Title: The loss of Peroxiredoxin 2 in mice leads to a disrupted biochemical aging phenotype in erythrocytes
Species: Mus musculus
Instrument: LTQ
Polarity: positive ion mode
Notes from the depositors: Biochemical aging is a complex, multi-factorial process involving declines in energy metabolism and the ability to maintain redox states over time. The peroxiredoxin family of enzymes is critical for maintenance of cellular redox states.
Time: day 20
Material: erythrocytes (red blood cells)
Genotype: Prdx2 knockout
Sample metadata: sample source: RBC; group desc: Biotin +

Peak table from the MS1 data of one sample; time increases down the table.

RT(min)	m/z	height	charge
4.32	422.1	1.2e4	-
4.32	484.1	8.1e3	-
4.32	423.1	7.6e3	-
4.33	524.8	9.8e3	-
4.33	520.1	7.2e3	-
4.33	523.4	7.0e3	-
4.34	811.1	1.8e4	-
4.34	523.1	1.3e4	1
4.34	375.8	8.6e3	-
4.34	527.7	8.1e3	-
4.34	117.2	1.5e4	-
4.35	363.1	1.2e4	-
4.35	542.3	1.1e4	-
4.35	432.7	8.6e3	-
4.35	353.2	7.9e3	-
4.35	461.8	7.2e3	-
4.36	167.0	5.7e4	-
4.36	225.1	2.2e4	-
4.36	410.0	1.8e4	-
4.36	537.6	1.4e4	-
4.36	812.1	8.0e3	-
4.36	448.2	1.9e4	-
4.37	411.6	4.2e4	-
4.37	552.2	1.4e4	-
4.37	547.1	9.0e3	-
4.38	507.7	7.3e3	-
4.39	177.0	4.0e4	-
4.39	310.1	1.1e4	-
4.39	375.2	8.0e3	-
4.39	567.2	1.6e4	-
4.39	125.2	9.4e3	-
4.39	835.3	9.1e3	-
4.39	664.2	7.9e3	1
4.39	414.3	7.8e3	-
4.39	586.4	7.3e3	-
4.40	583.9	9.2e3	-
4.41	411.2	4.2e4	-
4.41	618.2	1.5e4	1
4.41	105.1	1.4e4	-
4.41	570.5	8.4e3	-
